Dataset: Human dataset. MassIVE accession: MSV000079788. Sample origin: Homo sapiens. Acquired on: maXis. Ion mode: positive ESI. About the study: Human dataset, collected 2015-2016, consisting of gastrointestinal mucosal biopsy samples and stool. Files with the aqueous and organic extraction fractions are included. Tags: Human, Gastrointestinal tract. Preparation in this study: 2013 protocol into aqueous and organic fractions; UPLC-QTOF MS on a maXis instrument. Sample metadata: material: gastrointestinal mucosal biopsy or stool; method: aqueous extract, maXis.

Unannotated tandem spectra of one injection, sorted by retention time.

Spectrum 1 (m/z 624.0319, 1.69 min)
393.9715 3.2 | 413.9770 2.2 | 415.9719 2.3 | 455.9856 3.5 | 475.9908 2.6 | 477.9890 5.7 | 540.0057 13.7 | 558.0167 5.0 | 622.0285 100.0 | 624.0321 2.5

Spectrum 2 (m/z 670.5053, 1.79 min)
152.0526 13.2 | 153.0606 9.7 | 185.9419 7.8 | 213.0122 9.4 | 227.0989 7.0 | 273.1691 6.6 | 282.1460 7.5 | 305.3710 7.5 | 332.8756 6.4 | 351.9541 8.8 | 359.1443 8.1 | 360.8813 7.9 | 412.7998 6.7 | 423.3145 11.4 | 429.4954 6.6 | 434.3181 7.8 | 444.8414 6.6 | 463.0913 9.3 | 468.8394 8.4 | 475.9952 8.2 | 478.9731 7.3 | 506.0587 8.5 | 512.9318 7.2 | 513.7345 11.2 | 520.4414 7.6 | 520.9319 12.7 | 539.9973 19.6 | 540.9806 7.9 | 558.0005 10.0 | 587.3055 6.6 | 621.8801 9.6 | 622.0345 100.0 | 623.0259 18.7 | 624.0526 9.4 | 628.4037 7.2 | 630.9857 7.3

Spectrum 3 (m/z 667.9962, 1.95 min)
125.9916 4.1 | 248.9742 4.2 | 265.9740 4.5 | 294.9309 3.6 | 301.1079 3.6 | 327.9809 4.2 | 353.9583 3.7 | 363.7870 3.6 | 375.2717 3.8 | 379.8271 4.6 | 431.8621 3.9 | 437.1764 3.8 | 441.1302 3.7 | 444.4051 4.1 | 455.9903 3.8 | 457.9193 4.4 | 460.7559 3.5 | 460.9951 3.7 | 475.9768 3.7 | 477.9791 5.8 | 478.9961 5.1 | 496.6695 3.5 | 498.2009 4.2 | 519.0395 3.6 | 520.0057 3.5 | 534.0273 3.9 | 540.0064 14.1 | 555.0740 4.3 | 555.7917 3.7 | 558.0018 4.7 | 564.8272 3.5 | 607.6442 5.2 | 611.2947 4.5 | 621.6171 3.6 | 622.0268 100.0 | 623.0315 19.6

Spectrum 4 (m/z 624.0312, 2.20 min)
393.9695 3.1 | 415.9713 2.2 | 455.9857 2.4 | 475.9946 3.0 | 477.9871 5.5 | 540.0031 13.7 | 558.0145 4.9 | 622.0281 100.0

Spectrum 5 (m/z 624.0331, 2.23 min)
393.9689 3.2 | 415.9720 2.4 | 455.9846 2.7 | 475.9925 2.5 | 477.9880 4.5 | 540.0048 12.6 | 558.0158 4.0 | 622.0283 100.0 | 624.0300 2.4

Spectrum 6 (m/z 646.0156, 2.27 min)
230.8907 7.2 | 301.1083 7.2 | 305.8651 8.2 | 314.2042 7.2 | 318.8720 6.9 | 342.9139 6.3 | 351.9019 8.7 | 359.8084 8.1 | 363.8971 8.2 | 377.7200 8.2 | 385.9959 8.1 | 414.7471 9.1 | 418.3581 9.4 | 418.4436 7.9 | 427.3575 6.6 | 443.8430 6.5 | 444.9087 6.9 | 447.8861 8.1 | 451.7310 8.8 | 454.0902 7.5 | 461.7261 7.9 | 482.4247 9.7 | 487.8955 16.0 | 491.9036 7.5 | 499.9660 8.1 | 523.8614 6.6 | 540.0002 8.1 | 554.6943 6.3 | 557.1578 8.2 | 568.0102 9.0 | 586.7655 7.1 | 602.0203 7.1 | 614.7440 9.4 | 614.9760 6.5 | 615.3215 6.3 | 644.0073 100.0

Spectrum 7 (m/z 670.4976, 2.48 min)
130.0981 9.4 | 143.0841 12.1 | 169.0978 9.0 | 183.0063 13.3 | 228.9020 9.4 | 246.1028 11.7 | 299.0707 11.7 | 315.1619 9.0 | 321.2133 11.5 | 324.0173 11.9 | 338.9158 12.7 | 351.9691 9.4 | 354.1904 8.8 | 354.9662 9.4 | 360.9456 9.4 | 371.9787 9.8 | 381.1392 15.1 | 393.8320 12.7 | 415.2822 9.4 | 421.7354 10.4 | 435.9829 10.8 | 450.4037 10.8 | 450.7248 11.7 | 457.2679 9.8 | 465.8149 13.9 | 466.3648 15.7 | 473.1370 9.2 | 477.9802 8.8 | 478.9698 8.8 | 479.8054 8.6 | 548.0815 9.6 | 570.2797 9.4 | 602.0140 8.6 | 622.0258 100.0 | 623.0238 29.0 | 641.4875 11.0

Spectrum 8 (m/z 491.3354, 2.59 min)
103.0522 6.6 | 129.0617 7.8 | 136.0592 8.0 | 139.0117 6.3 | 148.0885 7.4 | 152.0479 7.8 | 161.0690 6.6 | 168.0616 8.7 | 187.9939 7.6 | 249.9109 10.5 | 251.1458 10.7 | 256.8838 7.4 | 257.0688 7.0 | 257.1614 100.0 | 258.1631 22.1 | 259.1647 6.9 | 263.0867 7.0 | 271.8781 10.5 | 275.1777 8.8 | 286.8458 7.8 | 320.1956 8.3 | 328.0459 7.2 | 330.1869 6.3 | 336.0642 6.9 | 341.1951 6.3 | 342.1884 6.7 | 343.0209 7.0 | 351.1035 7.3 | 374.9596 7.6 | 379.0403 9.6 | 383.7588 7.4 | 399.1901 7.0 | 411.9513 7.4 | 447.1660 8.5 | 483.2820 6.7 | 485.7834 8.5

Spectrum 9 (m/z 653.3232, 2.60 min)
112.0851 10.6 | 113.0480 8.3 | 120.0787 17.4 | 132.0452 10.3 | 136.0754 9.1 | 159.0912 9.1 | 165.0718 9.0 | 175.1053 14.1 | 185.0952 8.0 | 198.1252 10.3 | 214.1583 8.7 | 216.1346 8.1 | 221.1254 8.0 | 231.1176 8.9 | 235.1073 8.0 | 259.1097 16.4 | 259.1458 9.9 | 274.1174 9.0 | 277.1141 14.4 | 298.9297 9.1 | 312.0851 9.9 | 316.1521 17.6 | 350.1881 12.5 | 360.1615 12.0 | 360.1894 14.7 | 441.7701 8.6 | 498.9387 9.7 | 503.9435 8.0 | 506.7800 8.4 | 521.7501 8.0 | 529.0215 8.3 | 622.0217 8.9 | 622.0315 13.9 | 631.2309 8.0 | 635.3099 8.9 | 653.3154 100.0

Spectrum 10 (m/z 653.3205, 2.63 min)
116.0685 9.4 | 119.0333 9.1 | 119.0529 9.5 | 120.0791 40.3 | 152.0573 8.0 | 159.0722 8.3 | 159.0953 11.2 | 175.1166 16.5 | 203.0096 9.7 | 207.1074 8.0 | 209.1176 8.0 | 234.1531 7.9 | 256.1760 11.8 | 276.1641 15.9 | 277.1194 13.1 | 306.8753 9.5 | 332.1549 14.3 | 333.1698 8.2 | 334.1186 8.2 | 350.1729 10.9 | 360.1902 12.6 | 366.8721 11.0 | 378.1804 12.8 | 425.1756 9.5 | 446.8586 8.0 | 484.2886 8.0 | 523.9343 8.6 | 524.8275 9.5 | 546.0474 8.2 | 617.2953 8.3 | 623.0471 8.8 | 623.3054 8.2 | 635.2979 17.6 | 636.3066 13.5 | 647.3025 14.3 | 653.3229 100.0

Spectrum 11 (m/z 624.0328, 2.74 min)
393.9688 3.7 | 455.9858 2.7 | 475.9926 3.2 | 477.9880 5.7 | 540.0057 13.0 | 541.0076 2.4 | 558.0154 4.6 | 622.0285 100.0 | 624.0313 3.2

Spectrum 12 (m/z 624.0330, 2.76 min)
393.9704 2.8 | 413.9774 2.1 | 415.9739 2.0 | 455.9869 2.4 | 475.9937 3.2 | 477.9899 5.6 | 540.0050 11.0 | 558.0127 3.9 | 622.0289 100.0 | 624.0325 2.5

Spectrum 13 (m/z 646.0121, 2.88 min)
102.0565 12.0 | 129.0978 11.4 | 136.0576 16.7 | 150.0689 9.9 | 152.0576 10.1 | 196.0602 12.2 | 252.1338 9.9 | 253.0827 11.2 | 255.1512 11.6 | 256.9538 13.4 | 259.0124 10.5 | 291.1423 9.5 | 309.8283 10.9 | 312.8694 12.2 | 320.1953 15.1 | 383.2167 10.7 | 443.8345 10.1 | 449.7154 10.5 | 461.8927 10.1 | 468.9599 15.5 | 497.3881 14.3 | 501.3685 10.5 | 503.7466 15.3 | 527.8042 10.7 | 532.1981 11.2 | 539.9901 9.7 | 553.3589 11.8 | 554.2395 10.1 | 556.0495 9.7 | 597.0641 10.7 | 607.9285 10.5 | 622.0298 15.5 | 623.0567 10.5 | 629.3118 11.2 | 642.7632 12.6 | 644.0053 100.0

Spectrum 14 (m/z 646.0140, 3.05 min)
131.0864 9.5 | 136.0653 10.5 | 170.1346 8.1 | 175.1211 9.4 | 212.1379 10.6 | 227.0990 12.8 | 269.1938 8.6 | 280.1539 10.1 | 308.1283 11.1 | 324.8563 8.1 | 325.6782 14.4 | 327.1597 8.7 | 338.9379 9.8 | 377.1942 8.3 | 383.9810 8.1 | 389.0322 8.3 | 402.0462 8.6 | 404.1520 10.6 | 407.0258 10.0 | 418.1547 9.4 | 424.9746 8.1 | 445.3286 8.7 | 451.3378 10.6 | 459.1980 8.4 | 464.6731 9.7 | 466.7820 10.8 | 516.0740 8.4 | 556.0358 11.1 | 558.0180 9.4 | 570.2513 8.3 | 577.5173 8.9 | 602.0159 15.3 | 602.7531 8.7 | 616.2056 8.6 | 617.9656 9.0 | 644.0130 100.0

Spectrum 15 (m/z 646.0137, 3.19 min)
94.8924 9.1 | 136.0615 7.8 | 166.0860 8.6 | 169.1393 8.9 | 209.0515 8.0 | 228.1440 8.1 | 252.0992 10.3 | 302.9831 9.4 | 304.1482 8.4 | 319.9606 8.7 | 327.6963 9.0 | 339.8289 7.8 | 342.1811 8.4 | 350.1421 9.0 | 360.2277 8.4 | 407.8454 7.8 | 440.2363 8.9 | 472.4319 11.5 | 485.4282 8.4 | 490.8499 8.0 | 501.9083 8.6 | 505.5398 9.0 | 507.9860 9.9 | 515.8254 9.6 | 517.4902 8.0 | 544.2539 11.1 | 544.7369 9.3 | 552.2318 7.7 | 561.9695 10.3 | 606.9578 8.1 | 620.2883 8.1 | 620.6304 10.6 | 621.9548 9.0 | 623.7479 7.8 | 626.3652 8.3 | 644.0137 100.0

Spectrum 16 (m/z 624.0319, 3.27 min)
393.9711 3.3 | 455.9867 3.3 | 475.9937 2.8 | 477.9894 5.1 | 540.0045 13.4 | 558.0165 4.5 | 622.0283 100.0 | 624.0338 2.0

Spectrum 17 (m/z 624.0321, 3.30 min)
331.9541 2.7 | 393.9693 4.1 | 413.9764 2.1 | 415.9730 2.4 | 455.9853 3.1 | 475.9936 3.1 | 477.9881 5.7 | 540.0039 13.9 | 541.0100 2.3 | 558.0158 5.9 | 622.0281 100.0 | 624.0336 2.6

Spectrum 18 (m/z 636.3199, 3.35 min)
101.0699 6.1 | 110.0719 10.7 | 115.0879 6.4 | 127.0865 25.4 | 155.0807 19.2 | 172.1091 13.8 | 185.0913 18.8 | 185.1631 6.1 | 203.1018 100.0 | 204.1055 15.2 | 212.1387 6.1 | 213.0901 8.8 | 226.1225 12.5 | 235.1180 10.4 | 241.0811 6.8 | 248.1032 11.0 | 255.1438 8.5 | 283.1433 11.9 | 300.1143 8.0 | 318.1293 14.6 | 328.1556 6.4 | 340.1623 11.2 | 349.2003 6.8 | 360.8701 6.1 | 361.1909 10.9 | 431.2419 6.2 | 442.2441 6.2 | 449.2366 7.1 | 474.2794 10.2 | 502.2688 13.0 | 535.2641 6.1 | 535.7772 11.3 | 544.3275 9.1 | 601.3356 11.2 | 613.3155 6.4 | 615.3337 6.4

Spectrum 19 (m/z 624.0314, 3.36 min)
393.9710 2.9 | 455.9853 2.5 | 475.9943 2.1 | 477.9875 4.6 | 540.0042 11.3 | 558.0148 4.8 | 622.0280 100.0 | 624.0302 2.1

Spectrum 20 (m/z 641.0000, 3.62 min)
112.0894 24.1 | 129.1042 26.1 | 155.0764 39.2 | 173.0886 23.7 | 174.0246 24.9 | 185.0935 25.7 | 191.9549 24.5 | 215.0446 23.7 | 229.1220 23.7 | 242.1816 28.6 | 244.1678 30.2 | 347.7070 29.4 | 349.0740 29.4 | 361.0819 25.7 | 393.6584 24.9 | 395.0812 33.9 | 438.2092 24.9 | 451.1434 26.5 | 460.9867 25.3 | 467.7974 27.3 | 470.4959 25.7 | 517.9993 46.9 | 525.2017 24.9 | 531.2761 24.9 | 532.8920 29.4 | 539.9958 27.3 | 556.2940 24.1 | 567.9155 23.7 | 569.3040 26.5 | 582.0104 37.1 | 587.8461 30.6 | 602.0273 100.0 | 603.0283 31.0 | 627.5760 24.1 | 634.6507 24.5 | 641.0029 33.9

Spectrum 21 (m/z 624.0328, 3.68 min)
129.1022 3.2 | 393.9704 2.4 | 413.9765 2.1 | 455.9890 2.0 | 475.9919 3.3 | 477.9887 4.9 | 540.0060 12.2 | 558.0159 4.3 | 622.0287 100.0 | 624.0344 2.4

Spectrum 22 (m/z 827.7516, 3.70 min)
102.0538 8.5 | 129.1022 100.0 | 130.1031 8.8 | 183.1489 10.4 | 185.0918 7.1 | 187.0695 7.3 | 187.1450 6.6 | 195.0748 7.8 | 208.1085 6.0 | 209.0935 7.2 | 211.1435 7.9 | 213.0864 14.5 | 215.1387 6.1 | 216.1362 7.2 | 217.0812 6.7 | 226.1183 31.0 | 227.0651 7.5 | 230.1138 5.6 | 240.1331 21.6 | 244.1294 23.5 | 258.1052 7.7 | 258.1436 8.3 | 308.1624 5.4 | 313.1863 13.0 | 344.1253 9.5 | 355.1599 8.0 | 373.1726 6.6 | 415.1624 7.5 | 442.2272 9.1 | 515.2675 6.0 | 525.2609 5.4 | 543.2714 7.1 | 544.2037 11.0 | 585.2503 8.2 | 656.3589 5.5 | 827.7563 7.4

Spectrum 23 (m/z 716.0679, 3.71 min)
106.0498 24.2 | 129.1017 100.0 | 139.0861 17.8 | 198.1296 15.2 | 202.0864 14.9 | 208.1114 16.5 | 209.0905 17.3 | 213.0869 24.7 | 216.1382 18.1 | 222.1238 16.9 | 226.1188 24.6 | 226.1568 15.1 | 240.1317 35.0 | 241.1310 25.7 | 243.1431 15.4 | 243.1878 14.4 | 244.1271 33.4 | 258.1497 14.9 | 296.0773 14.0 | 344.1287 19.9 | 387.1839 17.0 | 401.1890 18.3 | 446.1862 16.1 | 478.2389 23.8 | 491.2081 14.1 | 539.2453 19.1 | 546.7969 14.0 | 566.9061 24.9 | 584.2496 15.9 | 585.2435 36.1 | 610.0068 15.9 | 622.0282 16.4 | 635.3658 14.0 | 677.3359 14.1 | 689.3606 14.1 | 713.8480 15.2

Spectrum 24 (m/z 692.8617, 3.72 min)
110.0709 23.1 | 129.1015 16.0 | 136.0755 16.8 | 199.1789 13.7 | 203.1015 100.0 | 204.1126 13.4 | 213.0863 17.4 | 215.1382 13.0 | 226.1147 13.5 | 240.1294 14.4 | 283.0983 13.8 | 283.1411 20.3 | 285.1894 32.6 | 295.1158 12.0 | 318.1276 27.0 | 336.6703 12.0 | 389.1732 16.6 | 392.7068 16.0 | 453.2271 14.3 | 472.2246 12.1 | 502.2964 12.9 | 520.0050 13.5 | 573.0546 12.1 | 584.0359 12.3 | 591.8033 15.4 | 592.2938 14.3 | 602.0148 29.2 | 608.3000 27.8 | 614.3038 19.4 | 615.3748 12.1 | 640.9698 12.0 | 650.9816 14.3 | 658.9761 17.7 | 668.9968 19.6 | 685.3866 14.3 | 692.8615 14.0

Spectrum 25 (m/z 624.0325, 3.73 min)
129.1016 5.9 | 393.9686 2.5 | 413.9773 2.3 | 455.9861 2.0 | 475.9926 3.2 | 477.9887 4.6 | 540.0052 10.8 | 558.0137 4.1 | 622.0290 100.0 | 624.0312 2.5

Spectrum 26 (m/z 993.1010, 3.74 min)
129.0657 18.0 | 129.1017 100.0 | 184.1094 13.6 | 185.0915 13.0 | 187.0710 27.2 | 200.1025 14.1 | 201.0882 13.2 | 217.0805 13.6 | 226.1213 37.7 | 240.1279 13.1 | 243.1359 14.1 | 244.1256 36.5 | 258.1065 13.6 | 313.1837 13.5 | 325.1881 15.6 | 355.1630 25.6 | 515.2672 16.7 | 544.2093 23.5 | 619.2959 17.0 | 658.2728 12.7 | 754.4027 14.4 | 821.8831 16.2 | 822.1583 14.1 | 826.6860 14.0 | 826.9309 14.9 | 831.4230 13.9 | 876.4018 15.2 | 883.4240 13.9 | 904.4756 17.0 | 935.8980 12.9 | 936.9767 22.6 | 972.8752 23.6 | 977.5198 13.4 | 986.8300 13.5 | 989.7065 14.1 | 990.1201 15.8

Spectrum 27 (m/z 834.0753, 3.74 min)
120.0796 13.3 | 129.1017 100.0 | 130.0449 13.1 | 184.1040 12.2 | 185.1249 15.7 | 187.0774 12.8 | 209.0719 13.6 | 212.0988 15.3 | 213.0861 49.1 | 226.1187 55.1 | 240.1301 18.1 | 244.1285 35.4 | 316.1311 16.4 | 337.1765 14.9 | 344.1241 12.6 | 354.1833 13.6 | 369.1735 19.8 | 372.1695 13.5 | 387.1546 19.7 | 545.2128 12.9 | 546.2014 13.9 | 585.2373 21.1 | 585.4198 12.2 | 620.3357 17.6 | 629.2678 14.2 | 631.6165 14.3 | 634.2903 15.9 | 679.8246 12.2 | 745.6509 14.2 | 754.4001 12.4 | 769.8411 18.3 | 774.4026 15.7 | 775.3530 14.7 | 787.3394 17.7 | 797.8407 12.4 | 832.4070 14.6

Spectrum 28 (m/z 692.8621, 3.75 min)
101.0716 9.4 | 115.0880 19.0 | 143.1160 9.6 | 155.0784 17.0 | 172.1077 9.0 | 185.0909 14.0 | 203.1027 100.0 | 204.1046 14.7 | 213.0880 11.3 | 226.1171 16.6 | 235.1180 16.7 | 236.1247 8.6 | 241.0788 9.1 | 283.1417 18.8 | 318.1322 13.7 | 335.1668 10.7 | 340.1622 9.0 | 364.1980 15.9 | 389.1892 10.0 | 413.7354 8.7 | 436.2211 10.9 | 449.2509 13.5 | 502.2756 9.1 | 506.7675 20.9 | 507.2695 10.5 | 540.0047 15.8 | 583.8096 9.4 | 591.8076 14.9 | 601.3594 9.0 | 602.0195 16.2 | 607.8088 16.1 | 614.3025 10.9 | 615.3095 8.6 | 615.3532 11.9 | 622.0356 11.5 | 639.9948 10.5

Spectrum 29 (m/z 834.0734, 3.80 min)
129.1028 100.0 | 130.1044 13.0 | 183.1485 25.2 | 184.1090 15.9 | 195.0751 17.4 | 211.1425 23.5 | 213.0860 27.8 | 216.1328 15.6 | 226.1177 28.9 | 240.1308 34.9 | 243.1232 12.7 | 244.1262 46.5 | 319.1369 16.1 | 337.1523 14.7 | 373.1808 13.4 | 447.1561 14.7 | 457.6768 20.8 | 459.2588 14.6 | 460.2435 15.2 | 480.7695 12.4 | 537.9116 12.9 | 544.2012 16.9 | 545.2087 15.2 | 630.4761 13.2 | 641.2969 12.7 | 669.3103 13.2 | 686.5710 14.6 | 702.0936 13.0 | 716.2877 17.3 | 745.1159 13.5 | 763.3932 12.9 | 769.5644 12.5 | 775.3411 14.0 | 826.4045 13.0 | 829.6010 12.9 | 832.3906 13.9

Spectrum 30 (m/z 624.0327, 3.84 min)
129.1014 2.5 | 393.9690 2.5 | 455.9853 2.2 | 475.9926 2.2 | 477.9897 4.7 | 540.0042 12.0 | 558.0145 3.8 | 622.0285 100.0 | 624.0327 2.4
